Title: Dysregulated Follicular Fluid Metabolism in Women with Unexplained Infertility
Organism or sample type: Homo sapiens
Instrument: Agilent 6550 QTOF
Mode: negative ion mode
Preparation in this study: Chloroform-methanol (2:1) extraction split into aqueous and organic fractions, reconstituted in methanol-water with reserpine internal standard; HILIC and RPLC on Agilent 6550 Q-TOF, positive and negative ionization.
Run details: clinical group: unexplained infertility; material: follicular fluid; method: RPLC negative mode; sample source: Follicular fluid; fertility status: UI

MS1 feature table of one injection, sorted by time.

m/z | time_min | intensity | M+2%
218.9856 | 20.92 | 6.2e2 | -
194.9035 | 20.92 | 4.9e2 | -
224.9919 | 20.92 | 4.8e2 | -
206.8171 | 20.92 | 3.8e2 | -
236.9254 | 20.92 | 3.8e2 | -
126.8999 | 20.92 | 3.1e2 | -
315.8292 | 20.93 | 5.2e2 | -
282.9782 | 20.93 | 4.6e2 | -
140.9519 | 20.93 | 4.0e2 | -
137.0221 | 20.93 | 3.8e2 | -
204.8211 | 20.95 | 6.9e2 | -
266.7963 | 20.95 | 6.1e2 | -
202.8001 | 20.95 | 5.0e2 | -
242.9816 | 20.98 | 8.5e2 | -
258.9960 | 20.98 | 4.8e2 | -
110.9222 | 20.98 | 4.7e2 | -
296.9914 | 20.98 | 4.7e2 | -
276.9872 | 20.98 | 3.6e2 | -
112.9194 | 20.98 | 3.3e2 | -
180.8541 | 21.00 | 5.9e2 | -
142.9884 | 21.00 | 5.6e2 | -
182.9837 | 21.03 | 5.6e2 | -
236.8926 | 21.03 | 5.0e2 | -
263.8484 | 21.03 | 4.9e2 | -
134.9145 | 21.03 | 4.6e2 | -
312.9060 | 21.03 | 4.6e2 | -
244.9805 | 21.03 | 3.5e2 | -
140.9909 | 21.03 | 2.7e2 | -
170.9841 | 21.05 | 7.4e2 | -
264.9863 | 21.05 | 5.6e2 | -
281.2433 | 21.05 | 5.1e2 | -
252.8941 | 21.05 | 4.5e2 | -
315.8261 | 21.05 | 4.3e2 | -
372.9242 | 21.05 | 4.2e2 | -
142.9129 | 21.05 | 3.9e2 | -
308.9903 | 21.07 | 6.1e2 | -
229.8677 | 21.07 | 3.9e2 | -
258.9156 | 21.08 | 1.3e3 | -
280.9313 | 21.08 | 8.5e2 | -
176.9132 | 21.08 | 6.7e2 | -
266.9852 | 21.08 | 5.0e2 | -
157.9005 | 21.08 | 5.0e2 | -
254.7655 | 21.08 | 4.5e2 | -
208.8996 | 21.10 | 8.9e2 | -
270.7927 | 21.10 | 6.8e2 | -
308.9943 | 21.10 | 5.1e2 | -
185.8745 | 21.10 | 3.8e2 | -
230.8985 | 21.10 | 3.2e2 | -
200.9477 | 21.12 | 6.0e2 | -
194.9843 | 21.12 | 5.9e2 | -
170.8805 | 21.12 | 5.3e2 | -
103.9172 | 21.12 | 5.1e2 | -
262.9873 | 21.12 | 4.5e2 | -
136.8594 | 21.13 | 7.3e2 | -
138.9172 | 21.15 | 1.1e3 | -
177.8411 | 21.15 | 8.3e2 | -
171.0158 | 21.15 | 5.9e2 | -
145.8814 | 21.15 | 3.3e2 | -
250.8970 | 21.18 | 7.9e2 | -
228.9561 | 21.18 | 5.7e2 | -
248.9907 | 21.18 | 4.4e2 | -
170.8431 | 21.18 | 4.2e2 | -
179.8518 | 21.18 | 3.5e2 | -
290.9995 | 21.18 | 3.4e2 | -
268.9085 | 21.20 | 7.2e2 | -
216.9156 | 21.20 | 6.0e2 | -
263.8463 | 21.20 | 5.9e2 | -
257.9213 | 21.20 | 4.5e2 | -
286.8743 | 21.20 | 3.9e2 | -
182.8550 | 21.20 | 3.6e2 | -
155.9068 | 21.22 | 7.8e2 | -
258.7606 | 21.22 | 4.2e2 | -
282.9956 | 21.22 | 3.3e2 | -
268.7918 | 21.23 | 1.0e3 | -
135.8913 | 21.23 | 5.3e2 | -
226.9898 | 21.23 | 5.0e2 | -
181.8929 | 21.23 | 3.8e2 | -
246.9745 | 21.23 | 2.5e2 | -
178.9711 | 21.25 | 7.6e2 | -
265.8440 | 21.25 | 5.8e2 | -
186.9956 | 21.25 | 5.2e2 | -
210.8371 | 21.25 | 4.4e2 | -
252.9869 | 21.25 | 3.5e2 | -
200.9515 | 21.27 | 4.9e2 | -
166.9894 | 21.27 | 4.6e2 | -
126.9993 | 21.28 | 4.3e2 | -
133.8833 | 21.28 | 3.9e2 | -
144.9874 | 21.30 | 3.8e2 | -
280.9793 | 21.32 | 6.4e2 | -
220.9801 | 21.32 | 6.1e2 | -
348.8835 | 21.32 | 5.5e2 | -
158.9759 | 21.32 | 5.2e2 | -
310.9091 | 21.32 | 4.8e2 | -
248.9767 | 21.32 | 4.6e2 | -
192.8822 | 21.33 | 7.0e2 | -
228.8495 | 21.33 | 4.9e2 | -
214.9191 | 21.33 | 4.4e2 | -
187.8655 | 21.33 | 3.8e2 | -
144.9429 | 21.33 | 3.3e2 | -
266.7889 | 21.35 | 5.7e2 | -
126.8999 | 21.35 | 4.8e2 | -
212.8916 | 21.35 | 4.4e2 | -
288.8712 | 21.35 | 4.3e2 | -
372.9275 | 21.35 | 3.7e2 | -
209.8294 | 21.35 | 3.4e2 | -
280.9967 | 21.35 | 2.8e2 | -
283.2596 | 21.39 | 1.0e3 | -
268.7938 | 21.39 | 1.0e3 | -
308.9890 | 21.39 | 4.7e2 | -
142.9914 | 21.39 | 4.6e2 | -
246.9964 | 21.39 | 3.9e2 | -
158.9175 | 21.40 | 7.5e2 | -
214.8482 | 21.40 | 3.8e2 | -
340.9927 | 21.40 | 3.6e2 | -
226.9875 | 21.40 | 3.3e2 | -
180.9791 | 21.42 | 9.3e2 | -
160.9120 | 21.42 | 9.0e2 | -
210.9443 | 21.42 | 8.9e2 | -
218.9836 | 21.42 | 6.1e2 | -
292.9793 | 21.42 | 4.9e2 | -
214.9934 | 21.42 | 4.7e2 | -
312.9045 | 21.42 | 3.7e2 | -
185.8712 | 21.44 | 6.1e2 | -
204.8229 | 21.44 | 4.7e2 | -
256.9821 | 21.44 | 4.6e2 | -
216.9850 | 21.45 | 7.0e2 | -
228.9872 | 21.45 | 6.7e2 | -
256.9507 | 21.45 | 5.3e2 | -
248.9936 | 21.45 | 5.0e2 | -
134.9138 | 21.45 | 4.9e2 | -
261.8083 | 21.45 | 4.8e2 | -
212.9651 | 21.45 | 4.3e2 | -
191.8129 | 21.45 | 3.7e2 | -
264.9857 | 21.45 | 3.6e2 | -
334.9934 | 21.45 | 3.0e2 | -
170.8802 | 21.47 | 4.4e2 | -
196.9388 | 21.47 | 4.3e2 | -
140.9928 | 21.47 | 3.6e2 | -
202.9560 | 21.49 | 6.9e2 | -
256.8173 | 21.49 | 6.9e2 | -
232.9781 | 21.49 | 4.5e2 | -
202.9885 | 21.49 | 4.1e2 | -
236.9269 | 21.49 | 4.0e2 | -
270.9801 | 21.49 | 3.6e2 | -
236.8942 | 21.50 | 6.3e2 | -
279.8514 | 21.50 | 5.9e2 | -
300.9857 | 21.50 | 3.8e2 | -
284.9910 | 21.50 | 3.1e2 | -
154.9447 | 21.52 | 1.4e3 | -
192.9278 | 21.52 | 1.1e3 | -
128.9926 | 21.52 | 3.3e2 | -
312.9046 | 21.54 | 5.3e2 | -
244.9817 | 21.54 | 5.3e2 | -
140.9536 | 21.54 | 5.3e2 | -
196.9808 | 21.54 | 5.1e2 | -
222.9190 | 21.54 | 5.1e2 | -
260.9256 | 21.54 | 4.9e2 | -
214.9191 | 21.54 | 4.4e2 | -
356.9136 | 21.54 | 4.1e2 | -
320.7371 | 21.54 | 4.1e2 | -
102.9540 | 21.54 | 4.0e2 | -
181.8933 | 21.54 | 3.9e2 | -
137.0214 | 21.54 | 3.3e2 | -
180.9693 | 21.55 | 9.8e2 | -
232.9253 | 21.55 | 9.3e2 | -
286.9883 | 21.55 | 4.5e2 | -
140.9504 | 21.55 | 4.3e2 | -
298.8996 | 21.55 | 4.2e2 | -
212.9892 | 21.59 | 5.1e2 | -
214.9894 | 21.59 | 4.8e2 | -
212.8505 | 21.59 | 4.4e2 | -
250.9910 | 21.59 | 4.2e2 | -
146.0222 | 21.59 | 4.1e2 | -
296.9434 | 21.59 | 3.5e2 | -
292.9812 | 21.59 | 3.3e2 | -
162.9963 | 21.60 | 8.2e2 | -
276.9862 | 21.60 | 5.3e2 | -
254.7650 | 21.60 | 5.1e2 | -
317.8257 | 21.60 | 3.5e2 | -
258.8147 | 21.62 | 6.5e2 | -
256.9473 | 21.62 | 5.4e2 | -
236.8918 | 21.62 | 4.9e2 | -
262.9859 | 21.62 | 4.1e2 | -
174.9962 | 21.62 | 3.4e2 | -
181.8341 | 21.62 | 3.2e2 | -
209.0001 | 21.62 | 3.1e2 | -
269.2072 | 21.62 | 2.8e2 | -
281.2439 | 21.64 | 5.3e2 | -
224.9900 | 21.64 | 5.2e2 | -
194.9855 | 21.64 | 4.4e2 | -
140.9896 | 21.64 | 3.1e2 | -
268.9082 | 21.65 | 6.7e2 | -
202.7982 | 21.65 | 6.4e2 | -
103.9170 | 21.65 | 4.7e2 | -
232.9797 | 21.65 | 4.5e2 | -
229.8683 | 21.65 | 4.1e2 | -
280.9799 | 21.67 | 6.0e2 | -
158.9774 | 21.67 | 4.7e2 | -
230.8994 | 21.67 | 3.8e2 | -
166.9883 | 21.67 | 3.2e2 | -
